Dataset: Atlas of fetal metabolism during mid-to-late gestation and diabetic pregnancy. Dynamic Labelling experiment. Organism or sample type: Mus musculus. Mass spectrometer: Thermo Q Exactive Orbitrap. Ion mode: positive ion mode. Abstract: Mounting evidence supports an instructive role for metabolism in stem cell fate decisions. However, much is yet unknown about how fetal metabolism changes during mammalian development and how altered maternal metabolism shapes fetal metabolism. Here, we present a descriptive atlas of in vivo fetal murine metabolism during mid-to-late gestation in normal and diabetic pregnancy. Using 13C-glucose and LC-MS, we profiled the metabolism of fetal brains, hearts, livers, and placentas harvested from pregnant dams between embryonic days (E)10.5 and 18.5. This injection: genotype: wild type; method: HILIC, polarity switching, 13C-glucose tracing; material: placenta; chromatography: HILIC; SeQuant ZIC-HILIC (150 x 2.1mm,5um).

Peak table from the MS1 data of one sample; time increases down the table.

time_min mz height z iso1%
11.14 142.9479 4.9e4 - -
11.14 344.0481 1.2e4 - -
11.14 539.1610 8.5e3 - -
11.14 213.6388 8.2e3 - -
11.14 124.9375 7.8e3 - -
11.20 328.0741 9.4e4 - -
11.20 183.1101 7.8e4 - -
11.20 84.0813 5.8e4 - -
11.20 306.0922 5.0e4 - -
11.20 116.1071 3.8e4 - -
11.20 212.1049 3.3e4 - -
11.20 143.1177 2.5e4 - -
11.20 263.0867 2.5e4 - -
11.20 112.1089 1.4e4 - -
11.25 98.0967 4.5e4 - -
11.25 205.0920 3.0e4 - -
11.25 162.1253 2.6e4 - -
11.25 328.0569 1.7e4 - -
11.25 243.1574 1.1e4 - -
11.25 177.0326 5.5e3 - -
11.31 88.0761 8.5e4 - -
11.31 371.6035 6.1e4 2 27
11.31 742.1995 5.4e4 1 31
11.31 306.0746 3.6e4 - -
11.31 764.1815 1.8e4 - -
11.31 218.1495 9.3e3 - -
11.31 302.9162 6.9e3 - -
11.31 180.9037 6.0e3 - -
11.31 164.9202 4.6e3 - -
11.31 124.0757 4.6e3 - -
11.31 207.9719 4.6e3 - -
11.37 255.0968 4.3e4 - -
11.37 220.9248 2.3e4 - -
11.37 318.9379 1.6e4 - -
11.37 203.1502 1.3e4 - -
11.37 186.9117 1.3e4 - -
11.37 617.1048 1.0e4 - -
11.37 556.0996 9.8e3 - -
11.37 138.0680 6.5e3 - -
11.37 140.9588 5.2e3 - -
11.37 136.0867 4.3e3 - -
11.37 209.0595 3.8e3 - -
11.37 101.0712 3.5e3 - -
11.42 466.1113 8.1e4 1 21
11.42 164.9298 3.9e4 - -
11.42 488.0932 2.7e4 - -
11.42 244.9322 1.2e4 - -
11.42 122.0812 1.2e4 - -
11.42 242.9067 9.8e3 - -
11.42 278.9022 9.4e3 - -
11.42 277.1564 8.9e3 - -
11.42 311.9442 8.8e3 - -
11.42 618.0710 7.1e3 - -
11.42 469.1214 7.1e3 - -
11.42 330.0720 6.2e3 - -
11.42 174.0006 5.7e3 - -
11.42 215.0763 5.1e3 - -
11.42 176.0916 3.9e3 - -
11.42 163.0387 3.3e3 - -
11.48 88.0761 8.4e4 - -
11.48 198.1122 7.6e4 1 12
11.48 131.1178 7.2e4 1 7
11.48 545.9784 6.9e4 1 14
11.48 462.2465 4.4e4 1 20
11.48 239.1690 4.0e4 - -
11.48 355.1328 3.7e4 - -
11.48 273.1413 3.3e4 - -
11.48 252.1569 2.9e4 - -
11.48 567.9600 2.8e4 - -
11.48 256.1763 2.7e4 - -
11.48 216.1224 2.4e4 - -
11.48 212.0329 1.8e4 - -
11.48 254.1695 1.7e4 - -
11.48 319.1604 1.5e4 - -
11.48 240.1532 1.4e4 - -
11.48 112.1162 1.3e4 - -
11.48 329.1364 1.2e4 - -
11.48 374.9021 1.2e4 - -
11.48 354.1365 1.1e4 - -
11.48 433.1100 9.7e3 - -
11.48 589.9422 8.6e3 - -
11.48 221.1584 8.6e3 - -
11.48 605.9440 7.3e3 - -
11.48 180.1016 6.2e3 - -
11.48 136.0755 6.2e3 - -
11.48 116.0982 6.0e3 - -
11.48 152.0563 5.7e3 - -
11.48 158.1649 4.9e3 - -
11.48 627.9258 4.8e3 - -
11.48 197.1281 4.8e3 - -
11.48 324.8980 4.8e3 - -
11.48 112.1174 4.7e3 - -
11.48 150.1123 4.7e3 - -
11.48 303.9026 4.5e3 - -
11.48 138.0911 4.1e3 - -
11.48 203.1834 4.0e3 - -
11.54 250.0376 3.9e4 - -
11.54 144.9272 3.2e4 - -
11.54 185.9901 8.8e3 - -
11.54 300.9273 8.8e3 - -
